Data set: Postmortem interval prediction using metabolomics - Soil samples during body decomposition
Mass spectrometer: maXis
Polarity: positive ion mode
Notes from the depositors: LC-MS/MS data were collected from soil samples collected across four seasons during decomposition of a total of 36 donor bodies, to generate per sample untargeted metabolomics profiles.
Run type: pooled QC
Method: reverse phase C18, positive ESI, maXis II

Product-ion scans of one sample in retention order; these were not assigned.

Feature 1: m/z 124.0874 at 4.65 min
over 50%: [124.0866]
20 to 50%: [95.0865]

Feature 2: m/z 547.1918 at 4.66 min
over 50%: [337.1080]
20 to 50%: [338.0910]
5 to 20%: [435.1064 435.0410 405.1313 339.1161 337.0378 337.0160 312.1755 303.0054 233.0742 215.0661 163.1100 133.9404]
up to 5%: [507.0160 247.9257 228.9236 228.0831]

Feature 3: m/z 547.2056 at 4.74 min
over 50%: [337.1053]
20 to 50%: [233.0805]
5 to 20%: [512.1748 505.9239 433.9489 407.0619 365.1294 339.1124 338.1032 337.0331 307.1271 249.9149 236.1055 230.2516 173.0116]
up to 5%: [513.2020 475.1075 233.0296]

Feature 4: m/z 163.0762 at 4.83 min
over 50%: [163.0781]
20 to 50%: [105.0346]
up to 5%: [130.2908 106.7009]

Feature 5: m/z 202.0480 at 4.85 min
over 50%: [202.0489]
5 to 20%: [184.1362 178.1126 176.9568 175.1308 153.1355 125.9642 118.0822 116.0298]

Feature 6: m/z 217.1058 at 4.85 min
over 50%: [215.0158 187.0372 178.0807 151.9396 129.9853 105.0320]
20 to 50%: [179.0041]

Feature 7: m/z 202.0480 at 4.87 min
over 50%: [202.0474]
up to 5%: [180.2039]

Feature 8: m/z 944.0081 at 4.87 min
over 50%: [944.0037]
20 to 50%: [337.1056]
5 to 20%: [881.7205 839.8676 658.8317 627.1246 575.0505 540.9274 540.1024 538.7798 425.0517 337.0693 304.9946 273.0511]
up to 5%: [929.4391 577.2466 478.9579]

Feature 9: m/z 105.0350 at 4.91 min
over 50%: [105.0365]
20 to 50%: [105.0160]
5 to 20%: [105.0708]

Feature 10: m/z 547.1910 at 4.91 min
over 50%: [337.1031]
20 to 50%: [338.1158 233.0726]
5 to 20%: [514.1847 511.3156 338.0282 337.0518 336.8258 321.9179 267.0242 235.1715 234.0813 232.0691 134.9735 115.9584]
up to 5%: [339.0951]

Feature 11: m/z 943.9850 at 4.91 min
over 50%: [943.9847]
5 to 20%: [941.4747 850.8749 837.0442 690.1791 629.2041 627.9185 546.2283 497.1472 491.0767 447.2565 383.0180 349.0808 346.9734 338.0948 326.7752 220.1035 173.0667]

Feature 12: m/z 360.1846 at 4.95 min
over 50%: [163.0772]
20 to 50%: [164.0756 105.0389]
5 to 20%: [358.0735 317.0343 187.9973 163.0454 160.9861 117.9966]
up to 5%: [357.2346 357.2205 343.1238 245.0008 187.8892 179.0683]

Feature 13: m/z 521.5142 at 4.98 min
over 50%: [336.1193]
20 to 50%: [507.4972 337.1157 336.0322 336.0056 313.1226 256.9542]
5 to 20%: [404.2599 404.1853 336.0667 330.9557 280.0492 268.1025 247.0715 229.9191 227.9323 175.9904 167.7994]

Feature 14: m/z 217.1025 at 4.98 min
over 50%: [184.1157]
20 to 50%: [215.0806 215.0567 213.0778 212.1053 197.0600 196.1189 186.0577 167.0668 160.9956 105.0127]
5 to 20%: [186.1225 185.1025 185.0813]
up to 5%: [166.1835]

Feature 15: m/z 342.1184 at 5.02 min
over 50%: [163.0790]
20 to 50%: [268.0949]
5 to 20%: [340.0563 334.0739 316.0818 316.0139 299.2000 294.0969 271.2271 270.1079 269.0782 256.0503 231.1795 213.1100 184.1058 164.0778 149.0607 105.0375]

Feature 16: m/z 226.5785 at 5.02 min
over 50%: [215.0757 202.7899 149.0615 116.9736 113.9648 113.0281]

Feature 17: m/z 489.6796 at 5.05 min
over 50%: [388.0811 334.0925 268.1021]
20 to 50%: [388.1107 372.2242 371.0829 370.0971 346.0725 336.1006 333.1047 328.0926 317.1964 316.0657 280.0565 269.0964 266.0382 242.1245 212.0794]

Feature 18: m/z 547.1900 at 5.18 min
over 50%: [337.0999]
20 to 50%: [338.1081]
5 to 20%: [365.1307 339.1232 336.1277 320.2153 319.9436 255.0753 235.1502 234.9438 233.0694 189.0425 163.0778 113.9654]
up to 5%: [511.9508 464.8819 337.3557 250.0135]

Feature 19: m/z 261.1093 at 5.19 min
over 50%: [174.0239 133.0901 100.0686]
20 to 50%: [199.9517]

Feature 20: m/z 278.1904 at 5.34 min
over 50%: [278.1897]
20 to 50%: [113.1015 95.0819]
5 to 20%: [273.1438 273.1292 248.8947 247.0872 233.1327 225.0103 205.1068 204.0991 189.0594 173.1600 164.9782 164.1030 139.0811 99.0844 91.0545]

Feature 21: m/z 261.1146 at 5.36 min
over 50%: [203.1497 203.0125 168.9290]
20 to 50%: [219.1027]

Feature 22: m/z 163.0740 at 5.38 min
over 50%: [163.0729]
20 to 50%: [105.0325]
5 to 20%: [106.0335 91.0458]

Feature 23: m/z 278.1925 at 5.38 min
over 50%: [278.1892]
20 to 50%: [173.1504 117.0491 105.0587]
5 to 20%: [234.1277 234.0895 233.1282 231.0685 205.0941 203.0741 151.0452 91.0406]
up to 5%: [161.9023]

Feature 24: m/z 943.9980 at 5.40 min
over 50%: [854.9524 808.9871 795.2028 677.0912 510.1249 497.0576 385.0217 366.1252 365.1440 357.0488 339.2344 166.9751]
20 to 50%: [632.9389 601.3182 586.8572 576.3318 427.2745 402.1668]

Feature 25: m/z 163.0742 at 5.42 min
over 50%: [163.0721 105.0365]
5 to 20%: [106.0355 104.9925]

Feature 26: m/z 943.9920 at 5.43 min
over 50%: [943.9926]
20 to 50%: [291.1612]
5 to 20%: [940.8463 750.7448 691.0048 586.9319 465.2657 450.2454 406.9894 384.7372 365.1191 339.0764 317.0008 314.7619 298.0853 251.1177 231.0670 165.0865]

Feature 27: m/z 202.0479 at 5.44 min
over 50%: [202.0488]
5 to 20%: [121.1076]

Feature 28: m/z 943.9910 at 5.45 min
over 50%: [943.9995]
5 to 20%: [840.0588 628.0452 602.8602 438.6721 437.0662 340.0165 313.0037]
up to 5%: [634.9733 377.0775 337.0865 310.0330]

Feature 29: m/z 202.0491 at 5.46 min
over 50%: [202.0485]
5 to 20%: [179.0855 95.0891 87.0234]

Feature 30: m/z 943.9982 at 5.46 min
over 50%: [944.0079]
5 to 20%: [846.9732 828.1547 663.3294 650.9584 634.9749 630.1274 629.9253 629.0328 598.0568 587.2394 380.9091 295.0604 225.1354 217.0977 216.1034 169.0829 133.9875]

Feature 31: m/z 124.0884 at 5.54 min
over 50%: [124.0866]
20 to 50%: [124.0401]

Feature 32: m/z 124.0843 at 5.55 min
over 50%: [124.0872]
20 to 50%: [124.0383 123.0487]
5 to 20%: [124.0641]

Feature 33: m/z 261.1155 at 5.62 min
over 50%: [261.1137]
20 to 50%: [202.0491]
5 to 20%: [105.0269]

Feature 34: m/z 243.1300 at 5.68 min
over 50%: [203.0419 149.1376]

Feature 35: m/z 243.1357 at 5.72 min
over 50%: [243.1391]
5 to 20%: [225.1573 201.1751 183.1804]
up to 5%: [145.9625]

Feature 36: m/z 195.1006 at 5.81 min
over 50%: [195.1013]
20 to 50%: [107.0873]
5 to 20%: [101.9644 89.0566]
up to 5%: [137.0769]

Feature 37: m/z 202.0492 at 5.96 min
over 50%: [202.0479]
5 to 20%: [183.1347 103.9486]

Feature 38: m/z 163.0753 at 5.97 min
over 50%: [105.0325]
20 to 50%: [91.0581]

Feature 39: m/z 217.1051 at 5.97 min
over 50%: [217.1035]
20 to 50%: [197.0136 105.0252]

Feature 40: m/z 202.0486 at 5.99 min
over 50%: [202.0487]
5 to 20%: [178.9721]

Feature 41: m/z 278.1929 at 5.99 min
over 50%: [278.1892]
20 to 50%: [233.0928 203.0797 111.0519]
5 to 20%: [265.1472 233.1365 218.1118 93.0669]
up to 5%: [134.0506]

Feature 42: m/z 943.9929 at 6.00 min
over 50%: [943.9890]
20 to 50%: [337.1166 254.8213]
5 to 20%: [941.8436 941.3353 885.1008 840.4009 626.1652 598.2587 562.3049 518.5799 517.2108 457.1752 435.0845 366.9599 365.1604 332.9754 163.0657]

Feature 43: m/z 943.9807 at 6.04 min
over 50%: [943.9777]
5 to 20%: [892.1145 771.5216 663.3377 633.0653 630.2416 627.0755 608.0508 589.9897 565.2977 506.2155 505.7821 431.2000 404.1010 378.4265]
up to 5%: [337.1105]

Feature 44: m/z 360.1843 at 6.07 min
over 50%: [163.0781]
5 to 20%: [343.1364 337.2012 321.2069 221.1193 164.0826 163.0551 163.0143 105.0341]
up to 5%: [247.9489]

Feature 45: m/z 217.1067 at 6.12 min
over 50%: [217.1077]
20 to 50%: [105.0365]
5 to 20%: [199.1287 197.0081 126.9721]

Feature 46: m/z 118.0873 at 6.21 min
over 50%: [118.0876]

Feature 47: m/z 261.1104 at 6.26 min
over 50%: [121.9899]

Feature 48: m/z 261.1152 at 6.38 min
over 50%: [261.1161]
20 to 50%: [243.1368 215.0317 134.9915]
5 to 20%: [244.1116 176.9812]

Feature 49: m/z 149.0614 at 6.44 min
over 50%: [149.0594]
5 to 20%: [105.0333]
up to 5%: [99.0943]

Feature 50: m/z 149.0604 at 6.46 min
over 50%: [149.0620]
5 to 20%: [105.0407]

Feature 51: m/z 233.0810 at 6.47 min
over 50%: [231.1461 214.9985 197.1068]

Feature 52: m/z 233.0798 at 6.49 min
over 50%: [233.0765]
5 to 20%: [160.9785 107.8772]

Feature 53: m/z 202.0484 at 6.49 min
over 50%: [202.0493]
5 to 20%: [184.1322 80.9484]

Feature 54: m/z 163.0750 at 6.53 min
over 50%: [163.0751]
20 to 50%: [105.0359]

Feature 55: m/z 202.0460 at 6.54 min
over 50%: [194.9666]

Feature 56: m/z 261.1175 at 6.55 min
over 50%: [261.1161]
20 to 50%: [184.1003]
5 to 20%: [225.1566 213.0307 207.1355]

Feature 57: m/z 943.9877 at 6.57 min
over 50%: [943.9999]
20 to 50%: [232.0567 105.0656]
5 to 20%: [776.5413 633.0358 631.0895 590.8784 493.0572 463.5220 431.4716 414.1852 395.0405 313.0206 236.1318 232.1591 209.1285 196.9974]

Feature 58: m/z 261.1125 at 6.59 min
over 50%: [261.1085]
20 to 50%: [259.1311]
5 to 20%: [218.8464]

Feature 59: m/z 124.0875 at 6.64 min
over 50%: [124.0855]
5 to 20%: [84.9599 79.0386]

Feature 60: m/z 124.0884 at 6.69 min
over 50%: [124.0847]
5 to 20%: [124.0335 123.1073]

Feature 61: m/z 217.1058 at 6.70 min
over 50%: [217.1038]
20 to 50%: [197.0121 193.0929 175.0270 105.0355]
5 to 20%: [161.0210 160.9831 102.0112]
up to 5%: [183.0994]

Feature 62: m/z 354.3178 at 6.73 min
over 50%: [354.3190 331.2911]
20 to 50%: [349.2967 341.7809 333.7654 297.2347 105.0779]

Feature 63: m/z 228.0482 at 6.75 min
over 50%: [209.1550 180.0342 173.1351 165.0542 149.0643 127.0379]
20 to 50%: [219.0551]

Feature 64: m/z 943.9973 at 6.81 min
over 50%: [943.9993]
5 to 20%: [938.0990 786.4438 700.9601 640.7612 611.1839 601.4156 581.0436 489.4698 385.9185 365.1376 339.2180 337.1007 286.9883 286.8080]
up to 5%: [774.7272 599.8909 314.7789]

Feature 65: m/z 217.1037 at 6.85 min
over 50%: [203.1444 80.9468]

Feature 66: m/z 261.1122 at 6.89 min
over 50%: [261.1148]
5 to 20%: [201.1264 185.0441 137.7483 92.3437]

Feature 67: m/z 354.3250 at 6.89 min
over 50%: [331.3098]
20 to 50%: [313.2792 294.2220 240.0578 233.0766 230.1406 158.9733]
5 to 20%: [349.3170 332.3074 303.9156 271.1868 217.2025 211.0913 192.0723]

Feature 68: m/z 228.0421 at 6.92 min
over 50%: [228.0416]
20 to 50%: [209.1497 206.9424 105.0282 85.0291]

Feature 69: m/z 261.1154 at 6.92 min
over 50%: [261.1137 161.1402]
20 to 50%: [225.1918]
5 to 20%: [211.7512]

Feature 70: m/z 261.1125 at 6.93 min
over 50%: [261.1119]
5 to 20%: [258.0163 148.0646 123.1050]

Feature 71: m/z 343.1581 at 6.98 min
over 50%: [163.0719]
20 to 50%: [164.0803 105.0340]
5 to 20%: [341.2052 295.1594 241.1187 163.0451]
up to 5%: [341.2732 307.1848 282.2602 163.8013]

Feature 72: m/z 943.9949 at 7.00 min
over 50%: [943.9924]
20 to 50%: [337.1059 320.2487]
5 to 20%: [940.5221 585.3181 479.0538 432.2423 359.2051 342.9983 339.2017 338.1074 318.9265 273.8375]

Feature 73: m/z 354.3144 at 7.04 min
over 50%: [331.3868 331.3268 331.3003 331.2491 285.2571 283.2242 266.0352 205.1590]
20 to 50%: [349.3200 333.3116 296.0021 295.1742 230.1423 230.1209 194.0882]

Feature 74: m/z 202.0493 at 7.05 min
over 50%: [202.0475]
20 to 50%: [106.0522]
5 to 20%: [183.1317 178.9891 87.0332]
